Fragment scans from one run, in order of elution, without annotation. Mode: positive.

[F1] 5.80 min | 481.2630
110.075 [11]
117.081 [8]
128.984 [8]
130.085 [11]
159.015 [9]
183.077 [9]
183.892 [8]
184.145 [9]
211.099 [8]
218.034 [9]
220.073 [8]
223.115 [8]
225.088 [9]
229.075 [8]
238.926 [8]
239.136 [10]
242.012 [8]
244.135 [8]
248.086 [9]
268.110 [16]
272.166 [9]
283.106 [8]
300.179 [8]
311.010 [9]
323.665 [9]
328.395 [9]
345.108 [11]
347.780 [9]
351.675 [9]
356.264 [10]
368.237 [12]
372.238 [10]
382.044 [9]
436.205 [9]
438.198 [9]
481.264 [100]

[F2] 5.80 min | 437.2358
105.036 [8]
136.077 [7]
141.004 [8]
160.004 [7]
172.095 [9]
173.126 [7]
183.084 [10]
183.148 [8]
201.125 [14]
204.022 [7]
209.059 [10]
212.041 [7]
218.052 [7]
222.074 [7]
229.072 [15]
239.163 [7]
245.114 [7]
254.099 [7]
258.151 [7]
263.068 [7]
275.129 [8]
297.231 [9]
299.150 [7]
301.106 [9]
304.104 [8]
310.148 [8]
327.161 [8]
339.090 [7]
357.285 [8]
358.146 [7]
360.679 [7]
363.194 [7]
376.234 [9]
394.152 [9]
435.230 [12]
437.235 [100]

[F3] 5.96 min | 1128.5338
86.098 [32]
129.068 [26]
143.126 [15]
159.093 [42]
183.151 [14]
185.090 [24]
200.105 [17]
213.089 [100]
224.103 [45]
226.109 [17]
230.115 [31]
242.150 [20]
247.110 [20]
252.098 [48]
252.134 [41]
253.099 [20]
270.141 [15]
275.106 [31]
276.108 [15]
323.167 [24]
352.175 [16]
358.144 [19]
365.185 [35]
388.189 [38]
389.185 [15]
436.260 [16]
459.223 [27]
485.240 [16]
501.290 [15]
502.241 [21]
516.245 [56]
517.243 [19]
587.283 [31]
789.411 [17]
1032.505 [15]
1091.530 [15]

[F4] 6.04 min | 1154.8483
86.097 [23]
129.066 [22]
155.081 [28]
159.094 [37]
183.150 [41]
185.094 [34]
185.123 [24]
203.081 [18]
211.147 [21]
213.088 [100]
230.114 [18]
240.171 [18]
242.153 [22]
268.164 [22]
270.142 [23]
275.104 [81]
288.171 [21]
296.161 [19]
367.170 [20]
388.186 [40]
389.191 [23]
403.158 [28]
418.121 [18]
459.220 [20]
516.247 [47]
517.255 [18]
587.287 [22]
605.281 [18]
641.207 [18]
1139.520 [19]
1140.151 [22]
1147.479 [20]
1152.515 [32]
1152.846 [28]
1153.166 [37]
1154.845 [32]

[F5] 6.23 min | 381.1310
109.990 [8]
117.070 [9]
127.979 [9]
133.072 [8]
136.079 [8]
149.058 [10]
153.135 [9]
156.076 [10]
168.087 [8]
175.041 [10]
176.145 [9]
181.051 [8]
189.052 [9]
196.944 [11]
200.883 [10]
206.035 [8]
206.055 [8]
211.077 [9]
240.129 [8]
240.996 [8]
241.030 [11]
243.747 [8]
250.182 [9]
255.120 [9]
259.152 [8]
266.143 [8]
269.145 [9]
297.174 [12]
314.688 [10]
315.182 [17]
317.139 [9]
319.058 [10]
337.197 [10]
339.039 [8]
361.125 [8]
381.130 [100]

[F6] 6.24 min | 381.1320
84.961 [10]
90.016 [6]
100.026 [7]
113.066 [6]
136.072 [7]
144.082 [7]
148.100 [8]
152.147 [7]
156.066 [6]
159.007 [7]
176.097 [8]
177.133 [7]
189.096 [7]
205.069 [6]
207.081 [7]
211.009 [7]
213.035 [7]
224.915 [6]
242.984 [7]
253.080 [7]
261.983 [6]
270.111 [8]
271.144 [7]
277.071 [7]
285.146 [8]
288.081 [6]
299.173 [8]
315.195 [12]
317.170 [8]
321.081 [7]
329.081 [6]
335.189 [7]
337.062 [7]
360.241 [7]
379.291 [6]
381.134 [100]

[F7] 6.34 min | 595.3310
235.113 [5]
242.092 [4]
244.091 [4]
253.127 [4]
280.094 [4]
297.101 [6]
316.187 [5]
317.142 [36]
317.209 [5]
318.144 [18]
323.162 [11]
333.091 [5]
335.154 [100]
336.156 [30]
337.156 [8]
353.164 [71]
354.168 [20]
355.166 [14]
358.167 [4]
539.266 [16]
540.274 [15]
595.328 [40]

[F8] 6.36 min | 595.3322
95.083 [14]
97.027 [11]
116.048 [10]
135.116 [15]
155.086 [10]
181.908 [10]
189.044 [10]
212.090 [10]
223.049 [12]
225.147 [10]
237.224 [11]
254.958 [11]
273.197 [12]
279.092 [13]
308.229 [10]
309.245 [10]
315.195 [10]
317.142 [53]
317.218 [11]
318.144 [23]
321.109 [11]
323.156 [18]
335.153 [87]
336.160 [27]
339.287 [11]
353.163 [100]
354.171 [32]
365.140 [11]
427.695 [10]
526.295 [11]
532.047 [12]
539.271 [20]
540.271 [15]
551.245 [11]
573.604 [10]
595.330 [35]

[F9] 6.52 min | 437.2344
90.980 [7]
108.081 [7]
126.090 [6]
130.992 [6]
136.093 [7]
138.018 [7]
160.989 [6]
164.116 [6]
172.111 [6]
175.041 [6]
183.009 [6]
183.150 [13]
189.038 [7]
204.142 [6]
212.091 [7]
216.008 [7]
226.950 [6]
229.108 [7]
231.131 [8]
233.079 [6]
266.980 [6]
267.182 [6]
269.145 [6]
301.911 [7]
306.097 [6]
307.908 [7]
323.106 [6]
326.102 [6]
335.137 [7]
337.036 [7]
338.124 [7]
357.079 [7]
372.949 [7]
385.190 [6]
413.230 [6]
437.237 [100]

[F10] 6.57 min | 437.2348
82.071 [9]
105.072 [9]
107.971 [11]
123.123 [8]
129.099 [9]
132.971 [8]
137.987 [10]
141.056 [11]
156.941 [9]
162.990 [9]
163.025 [8]
167.073 [15]
186.142 [9]
198.095 [8]
207.097 [10]
209.062 [10]
211.104 [10]
212.092 [10]
213.050 [8]
229.155 [10]
254.023 [8]
271.102 [9]
302.899 [11]
305.117 [8]
305.184 [9]
307.159 [8]
314.948 [9]
321.149 [9]
327.981 [9]
335.194 [10]
339.247 [9]
363.129 [9]
365.976 [10]
401.200 [9]
419.741 [9]
437.237 [100]

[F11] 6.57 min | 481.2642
84.084 [7]
94.080 [6]
96.047 [6]
110.071 [5]
135.045 [6]
146.002 [5]
156.001 [6]
157.106 [6]
172.098 [18]
181.158 [6]
199.102 [7]
213.076 [7]
229.963 [6]
239.061 [6]
240.989 [7]
249.161 [7]
254.097 [14]
262.024 [6]
262.108 [6]
273.098 [7]
277.955 [6]
295.213 [6]
295.992 [7]
321.199 [6]
340.255 [6]
360.173 [6]
376.273 [6]
384.223 [6]
434.260 [6]
435.168 [6]
436.268 [6]
461.936 [6]
475.245 [6]
479.251 [6]
479.296 [9]
481.262 [100]

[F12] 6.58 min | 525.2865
81.067 [10]
106.088 [9]
107.965 [9]
112.077 [7]
115.048 [8]
159.118 [7]
172.097 [8]
185.096 [7]
196.869 [7]
200.044 [7]
203.101 [7]
206.783 [7]
212.085 [7]
240.086 [7]
251.141 [8]
256.105 [9]
275.116 [8]
308.138 [8]
324.656 [7]
326.086 [7]
331.181 [8]
331.906 [8]
341.988 [8]
357.199 [7]
362.985 [7]
378.165 [7]
392.930 [7]
393.205 [7]
412.232 [8]
413.137 [7]
415.325 [7]
419.130 [7]
439.158 [7]
476.459 [7]
510.230 [8]
525.290 [100]

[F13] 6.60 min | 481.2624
87.044 [5]
109.077 [6]
120.046 [5]
125.074 [5]
126.088 [5]
149.059 [5]
172.092 [8]
176.110 [5]
177.048 [5]
210.049 [5]
211.140 [5]
214.151 [6]
218.149 [5]
222.109 [5]
224.066 [5]
229.159 [5]
233.169 [6]
237.129 [6]
248.092 [5]
249.157 [5]
251.154 [6]
254.096 [8]
255.117 [5]
255.987 [6]
291.171 [5]
297.169 [5]
299.040 [6]
305.145 [6]
319.235 [5]
321.116 [5]
366.961 [7]
380.084 [5]
387.037 [5]
434.219 [5]
479.188 [8]
481.261 [100]

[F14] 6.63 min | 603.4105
115.087 [5]
117.090 [5]
123.119 [6]
151.119 [6]
172.098 [5]
212.940 [6]
227.065 [5]
229.111 [5]
233.070 [5]
237.007 [5]
249.108 [8]
254.099 [5]
271.036 [6]
274.193 [5]
283.973 [5]
310.276 [6]
312.172 [5]
335.188 [6]
335.257 [6]
347.195 [6]
357.169 [5]
370.202 [5]
376.250 [6]
377.184 [6]
379.233 [6]
382.188 [5]
387.183 [7]
411.095 [6]
429.172 [5]
433.296 [5]
434.994 [5]
454.198 [6]
471.181 [6]
487.702 [5]
514.073 [6]
603.409 [100]

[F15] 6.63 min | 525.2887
90.978 [8]
155.153 [8]
167.112 [8]
169.138 [9]
172.097 [12]
184.077 [10]
196.955 [7]
197.134 [7]
211.145 [7]
219.136 [8]
225.002 [9]
239.142 [7]
241.085 [8]
253.861 [7]
254.097 [8]
261.025 [9]
266.159 [7]
268.114 [8]
281.243 [8]
291.122 [8]
291.190 [10]
295.907 [8]
307.302 [8]
310.057 [7]
315.192 [8]
331.113 [8]
359.190 [8]
380.073 [7]
408.026 [9]
417.727 [8]
433.677 [7]
437.269 [7]
444.234 [8]
455.194 [7]
472.744 [9]
525.291 [100]

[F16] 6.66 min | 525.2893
110.073 [8]
129.102 [9]
131.087 [7]
144.991 [7]
172.096 [17]
182.099 [8]
198.986 [7]
241.030 [7]
250.103 [7]
251.035 [8]
253.086 [7]
254.102 [17]
262.121 [7]
283.186 [9]
288.152 [8]
298.133 [8]
309.180 [9]
329.092 [8]
342.172 [8]
352.818 [8]
357.189 [7]
361.239 [8]
363.141 [7]
365.950 [8]
382.189 [8]
387.163 [7]
401.057 [7]
409.236 [7]
439.067 [7]
440.801 [7]
467.074 [9]
467.216 [7]
477.176 [9]
486.141 [8]
515.178 [9]
525.289 [100]

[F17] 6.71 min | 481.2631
87.044 [9]
100.078 [7]
110.074 [7]
128.035 [9]
131.071 [6]
135.080 [6]
145.074 [6]
170.028 [6]
172.101 [16]
177.143 [6]
186.109 [6]
190.124 [9]
214.890 [7]
225.115 [7]
227.104 [7]
231.089 [7]
246.036 [7]
261.098 [6]
262.195 [6]
270.078 [14]
272.150 [7]
278.917 [6]
288.207 [6]
297.149 [7]
303.034 [6]
323.172 [6]
339.152 [8]
340.292 [6]
357.190 [6]
360.223 [7]
389.262 [6]
407.054 [6]
407.833 [7]
446.491 [6]
479.273 [7]
481.263 [100]

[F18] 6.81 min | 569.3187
172.104 [13]
177.030 [12]
193.125 [10]
206.001 [12]
211.969 [10]
215.057 [11]
217.085 [11]
226.953 [11]
227.088 [11]
260.059 [10]
268.119 [11]
269.155 [11]
278.171 [10]
284.164 [10]
297.249 [10]
299.058 [10]
302.135 [10]
305.218 [10]
307.198 [12]
315.196 [10]
317.204 [11]
343.233 [20]
345.194 [10]
362.154 [11]
367.160 [10]
382.126 [11]
389.196 [15]
403.669 [11]
419.147 [11]
438.035 [13]
448.165 [11]
471.570 [10]
502.150 [10]
517.848 [11]
567.319 [13]
569.314 [100]

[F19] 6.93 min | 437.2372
95.052 [13]
121.065 [10]
127.020 [13]
129.015 [10]
130.086 [18]
131.951 [10]
144.066 [15]
149.059 [10]
153.147 [14]
168.032 [10]
172.098 [19]
173.140 [11]
182.045 [9]
191.077 [10]
197.127 [9]
211.146 [10]
225.125 [22]
237.169 [10]
243.137 [19]
246.064 [10]
279.911 [10]
280.097 [12]
308.910 [10]
319.143 [10]
325.180 [10]
356.167 [11]
357.233 [13]
359.186 [14]
365.057 [11]
370.271 [10]
380.327 [12]
380.457 [11]
386.878 [10]
397.237 [10]
435.272 [28]
437.239 [100]

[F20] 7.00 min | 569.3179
85.032 [13]
97.102 [14]
114.051 [13]
115.841 [15]
121.101 [11]
137.132 [12]
146.101 [18]
153.059 [12]
153.123 [11]
158.059 [11]
171.853 [13]
172.093 [12]
203.030 [11]
207.132 [11]
213.163 [11]
242.867 [11]
247.107 [11]
252.976 [13]
254.106 [14]
265.204 [12]
281.723 [16]
310.100 [11]
313.220 [12]
316.210 [11]
329.204 [11]
339.157 [22]
339.292 [11]
358.151 [11]
362.926 [11]
377.687 [12]
386.136 [13]
456.137 [11]
527.259 [11]
549.330 [12]
567.286 [11]
569.316 [100]

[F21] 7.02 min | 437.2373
97.969 [9]
104.993 [8]
107.089 [8]
116.072 [9]
121.107 [12]
137.132 [9]
140.071 [9]
163.041 [9]
165.057 [8]
167.999 [9]
172.092 [9]
183.122 [10]
187.035 [9]
197.126 [9]
208.083 [12]
211.106 [10]
211.142 [9]
212.085 [14]
215.048 [9]
228.891 [9]
229.065 [10]
237.181 [12]
240.084 [13]
243.154 [10]
276.202 [8]
283.173 [10]
286.185 [9]
322.825 [9]
326.192 [10]
334.050 [9]
355.264 [13]
363.160 [8]
377.222 [8]
381.225 [9]
435.229 [12]
437.238 [100]

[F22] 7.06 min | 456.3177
87.046 [95]
109.102 [36]
117.090 [35]
146.012 [50]
155.079 [36]
158.084 [39]
163.114 [53]
165.060 [41]
168.051 [36]
172.094 [100]
180.789 [42]
185.083 [48]
187.008 [37]
187.036 [39]
212.091 [38]
226.070 [37]
240.092 [36]
249.112 [40]
257.195 [45]
283.266 [74]
304.219 [45]
305.169 [42]
313.235 [50]
319.065 [37]
321.202 [36]
331.217 [64]
345.251 [44]
359.261 [36]
369.174 [48]
370.699 [40]
389.249 [72]
391.462 [47]
411.801 [41]
421.200 [36]
435.234 [58]
454.461 [38]

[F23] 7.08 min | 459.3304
89.069 [7]
95.081 [6]
96.057 [5]
96.984 [5]
117.096 [9]
121.979 [6]
130.095 [7]
133.040 [5]
159.115 [6]
161.097 [7]
169.091 [5]
172.098 [15]
173.129 [5]
183.079 [5]
186.117 [6]
187.000 [5]
194.938 [5]
203.087 [6]
205.138 [5]
207.006 [5]
225.085 [5]
229.114 [5]
248.161 [5]
251.161 [6]
259.089 [7]
276.972 [6]
283.270 [5]
284.140 [5]
285.173 [6]
291.224 [6]
312.137 [5]
329.193 [6]
389.443 [8]
390.257 [6]
398.310 [5]
459.332 [100]

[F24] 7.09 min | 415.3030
86.103 [5]
101.065 [8]
110.072 [5]
125.137 [5]
144.104 [4]
149.161 [5]
160.067 [5]
161.135 [5]
172.098 [5]
181.105 [5]
188.095 [4]
200.101 [5]
202.990 [4]
203.044 [4]
206.817 [4]
227.052 [4]
245.170 [4]
260.210 [5]
265.158 [4]
267.065 [5]
279.040 [6]
285.160 [5]
297.283 [5]
307.211 [5]
313.117 [4]
327.194 [5]
339.072 [5]
340.145 [5]
344.902 [6]
358.900 [5]
371.239 [4]
384.200 [4]
395.290 [5]
399.121 [4]
413.275 [8]
415.306 [100]

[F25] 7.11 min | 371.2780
74.952 [9]
94.072 [9]
107.085 [9]
108.011 [7]
111.084 [7]
113.062 [7]
116.068 [8]
116.109 [8]
123.115 [14]
135.057 [8]
137.137 [8]
143.985 [9]
144.099 [8]
146.060 [9]
146.108 [8]
147.044 [7]
147.117 [9]
148.119 [10]
159.063 [8]
166.039 [10]
167.997 [8]
175.936 [10]
177.017 [7]
180.878 [7]
182.112 [9]
189.173 [7]
199.163 [8]
227.118 [9]
245.234 [8]
254.099 [9]
255.092 [10]
284.107 [8]
287.161 [7]
298.168 [11]
348.257 [9]
371.277 [100]

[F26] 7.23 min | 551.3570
86.097 [4]
111.117 [4]
128.098 [4]
141.038 [3]
141.066 [3]
142.062 [3]
149.042 [3]
155.087 [3]
156.077 [3]
163.031 [3]
164.935 [3]
186.088 [3]
228.074 [3]
235.065 [3]
243.122 [4]
254.099 [6]
260.107 [3]
270.294 [4]
277.212 [5]
284.117 [3]
286.141 [4]
301.141 [8]
315.902 [3]
326.238 [3]
342.113 [3]
344.175 [3]
365.232 [3]
368.105 [3]
401.265 [3]
436.239 [3]
453.940 [5]
479.929 [3]
481.270 [8]
521.382 [3]
549.311 [4]
551.359 [100]

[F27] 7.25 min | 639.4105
128.112 [13]
158.084 [13]
173.098 [12]
190.998 [13]
197.025 [10]
199.098 [13]
206.121 [12]
221.192 [13]
236.102 [12]
249.114 [12]
277.144 [11]
277.969 [10]
291.207 [11]
301.141 [12]
301.186 [16]
302.142 [12]
306.682 [10]
325.675 [12]
327.229 [10]
328.004 [10]
341.201 [11]
361.197 [10]
361.307 [12]
363.183 [16]
365.182 [10]
371.159 [14]
389.321 [11]
405.172 [10]
409.103 [11]
417.113 [11]
420.198 [12]
505.175 [10]
529.177 [12]
576.307 [12]
601.257 [10]
639.411 [100]

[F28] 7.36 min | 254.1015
84.959 [10]
87.045 [66]
88.056 [11]
95.089 [10]
107.086 [13]
108.091 [12]
117.071 [12]
118.070 [11]
125.916 [13]
127.061 [10]
128.062 [12]
129.074 [13]
131.086 [100]
131.147 [9]
132.095 [10]
133.103 [9]
133.980 [10]
142.076 [11]
143.090 [28]
157.102 [15]
170.104 [10]
171.116 [12]
172.098 [17]
173.100 [10]
173.133 [70]
174.100 [14]
174.136 [17]
183.096 [15]
184.110 [10]
185.132 [45]
194.107 [9]
199.152 [12]
209.862 [10]
213.043 [11]
213.178 [12]
240.093 [11]

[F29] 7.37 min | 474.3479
104.044 [27]
116.079 [34]
130.091 [22]
131.084 [23]
131.924 [24]
133.085 [34]
157.054 [25]
172.100 [63]
173.012 [22]
173.129 [35]
184.994 [24]
187.079 [22]
191.141 [24]
195.068 [20]
197.063 [20]
220.121 [23]
234.144 [23]
236.166 [21]
242.040 [23]
249.118 [21]
251.243 [24]
277.217 [25]
302.139 [21]
304.150 [25]
305.104 [25]
305.163 [27]
344.899 [24]
347.677 [22]
354.182 [22]
362.168 [22]
392.060 [30]
395.211 [22]
414.180 [20]
414.262 [30]
472.276 [30]
474.353 [100]

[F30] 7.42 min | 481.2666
86.060 [6]
131.095 [6]
133.089 [6]
149.062 [7]
149.086 [6]
167.079 [6]
168.887 [6]
172.102 [10]
186.109 [6]
192.937 [6]
193.125 [6]
194.096 [6]
216.184 [6]
217.079 [6]
226.074 [6]
254.102 [5]
262.173 [5]
267.986 [5]
268.115 [6]
278.328 [6]
294.197 [6]
301.145 [6]
301.211 [7]
340.216 [6]
345.239 [15]
349.091 [6]
357.242 [6]
390.201 [6]
391.774 [5]
396.909 [6]
407.244 [6]
435.958 [6]
464.282 [9]
478.324 [7]
479.320 [5]
481.264 [100]

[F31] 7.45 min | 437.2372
110.076 [6]
129.036 [7]
133.089 [8]
137.023 [7]
154.847 [6]
167.038 [7]
168.057 [9]
172.098 [6]
172.124 [6]
172.918 [7]
175.016 [6]
183.029 [7]
191.001 [9]
213.913 [7]
229.082 [8]
231.096 [7]
239.100 [6]
242.168 [6]
249.222 [6]
250.161 [6]
254.005 [6]
257.148 [7]
267.048 [6]
307.132 [9]
310.153 [7]
311.180 [7]
334.244 [6]
339.242 [6]
343.218 [9]
355.184 [11]
369.305 [6]
377.201 [6]
395.260 [6]
411.125 [6]
435.046 [6]
437.240 [100]

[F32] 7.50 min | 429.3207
87.048 [1]
90.978 [2]
97.100 [1]
101.062 [2]
116.079 [2]
119.091 [2]
130.086 [1]
134.088 [1]
144.085 [1]
153.101 [1]
155.124 [2]
158.077 [1]
163.011 [1]
172.102 [2]
241.141 [1]
260.101 [2]
268.112 [1]
280.157 [1]
287.156 [2]
298.000 [1]
298.690 [2]
299.202 [1]
311.295 [12]
312.301 [4]
317.190 [1]
326.325 [1]
337.197 [2]
346.344 [1]
347.190 [1]
371.189 [2]
371.201 [1]
384.840 [1]
397.000 [2]
417.440 [1]
427.157 [1]
429.320 [100]

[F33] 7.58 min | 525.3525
117.092 [2]
147.132 [3]
158.079 [3]
167.089 [3]
172.101 [4]
173.059 [2]
173.082 [2]
187.123 [3]
210.081 [3]
217.085 [3]
226.095 [2]
226.986 [2]
246.156 [2]
251.092 [2]
253.106 [3]
254.099 [6]
301.141 [3]
324.174 [3]
327.026 [4]
331.215 [3]
332.219 [3]
333.151 [3]
351.230 [2]
383.317 [3]
389.250 [3]
390.795 [3]
412.860 [3]
447.298 [6]
479.225 [3]
480.191 [3]
503.328 [3]
504.320 [3]
515.436 [2]
520.630 [3]
523.257 [3]
525.353 [100]

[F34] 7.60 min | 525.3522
130.084 [3]
162.007 [3]
172.099 [7]
182.115 [4]
184.889 [3]
199.045 [3]
211.143 [3]
214.006 [3]
221.193 [5]
231.086 [3]
251.089 [4]
256.109 [3]
257.964 [4]
296.256 [3]
297.170 [3]
301.138 [8]
302.150 [4]
311.176 [3]
331.218 [3]
332.225 [4]
341.202 [3]
343.221 [5]
344.272 [4]
350.258 [3]
365.193 [5]
371.259 [3]
389.247 [7]
402.265 [3]
429.338 [4]
430.727 [4]
447.293 [4]
468.734 [3]
495.872 [4]
521.274 [3]
523.362 [3]
525.352 [100]

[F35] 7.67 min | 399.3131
87.044 [5]
100.959 [5]
109.067 [5]
111.011 [7]
134.019 [6]
135.119 [6]
143.042 [7]
150.139 [5]
165.109 [5]
166.030 [6]
172.088 [5]
175.079 [5]
175.126 [5]
183.163 [5]
189.006 [8]
205.018 [7]
211.103 [5]
215.023 [5]
221.149 [5]
230.160 [5]
231.069 [5]
255.226 [6]
276.110 [5]
295.040 [6]
296.297 [6]
311.291 [5]
313.161 [5]
317.106 [6]
321.817 [5]
327.138 [5]
351.182 [6]
353.118 [5]
381.223 [5]
389.919 [6]
397.225 [7]
399.310 [100]

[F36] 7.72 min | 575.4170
109.107 [5]
159.972 [6]
172.103 [4]
177.086 [4]
193.092 [4]
205.138 [4]
217.085 [4]
222.093 [3]
230.773 [4]
233.073 [4]
247.045 [3]
282.929 [3]
291.227 [4]
295.082 [4]
295.169 [4]
299.021 [4]
301.141 [3]
315.194 [3]
336.125 [4]
336.946 [4]
343.212 [6]
347.249 [4]
363.256 [4]
404.205 [4]
425.221 [4]
425.258 [4]
433.148 [4]
436.863 [4]
451.974 [4]
464.231 [4]
494.541 [4]
496.377 [4]
519.297 [6]
551.336 [4]
556.951 [4]
575.416 [100]

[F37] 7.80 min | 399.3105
83.086 [5]
122.992 [4]
123.051 [4]
125.046 [6]
129.020 [4]
130.077 [4]
137.974 [3]
149.091 [4]
156.082 [5]
162.076 [4]
164.004 [4]
165.086 [3]
172.106 [3]
172.130 [3]
184.886 [4]
190.911 [4]
190.999 [3]
217.113 [4]
222.122 [4]
233.080 [3]
267.111 [3]
270.128 [3]
283.262 [5]
303.929 [3]
311.313 [3]
318.041 [3]
329.255 [4]
330.147 [3]
337.184 [3]
340.191 [3]
343.255 [4]
377.444 [4]
397.207 [3]
397.235 [6]
397.266 [4]
399.310 [100]

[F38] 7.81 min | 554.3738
79.058 [4]
89.063 [3]
120.086 [3]
128.036 [3]
149.993 [3]
162.063 [5]
175.073 [3]
186.128 [3]
227.976 [3]
234.156 [4]
235.130 [4]
244.137 [6]
246.111 [4]
262.141 [5]
264.011 [3]
279.237 [3]
291.208 [4]
308.151 [4]
330.696 [4]
345.188 [3]
349.084 [3]
357.250 [4]
386.172 [3]
388.250 [3]
391.212 [3]
395.798 [3]
416.277 [6]
420.236 [3]
447.964 [3]
470.345 [4]
490.936 [3]
498.350 [3]
505.351 [8]
529.363 [3]
545.342 [3]
554.374 [100]

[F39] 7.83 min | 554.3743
59.980 [2]
117.090 [5]
123.093 [2]
175.139 [3]
184.890 [2]
188.146 [3]
189.135 [2]
234.151 [6]
244.128 [2]
254.108 [3]
255.112 [4]
256.237 [2]
260.129 [2]
262.144 [5]
263.146 [2]
280.153 [2]
301.148 [2]
302.219 [3]
302.250 [2]
308.148 [3]
331.219 [3]
337.118 [2]
370.750 [2]
371.240 [3]
372.258 [3]
389.249 [4]
390.251 [2]
391.251 [3]
416.289 [5]
417.281 [3]
440.223 [2]
457.918 [2]
464.719 [2]
505.332 [2]
531.362 [2]
554.373 [100]

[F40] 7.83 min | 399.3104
87.042 [5]
106.063 [4]
118.084 [4]
128.989 [5]
137.132 [5]
145.032 [5]
165.160 [4]
167.069 [5]
172.127 [4]
183.080 [5]
184.891 [4]
184.981 [4]
185.893 [4]
187.999 [6]
188.040 [4]
191.004 [5]
193.050 [6]
197.132 [6]
213.077 [4]
215.180 [5]
216.096 [5]
220.130 [5]
220.957 [5]
225.790 [4]
260.920 [4]
279.068 [5]
284.074 [5]
308.115 [5]
310.174 [5]
311.290 [5]
322.163 [4]
329.201 [4]
331.221 [5]
353.842 [4]
397.242 [10]
399.309 [100]

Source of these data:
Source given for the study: environmental samples
Mass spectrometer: maXis
Preparation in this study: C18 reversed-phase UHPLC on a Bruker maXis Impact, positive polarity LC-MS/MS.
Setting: cave
Material: bacterial isolate
Dataset: Cave Bacteria Metabolic Profiling
Keywords: Cave Bacteria
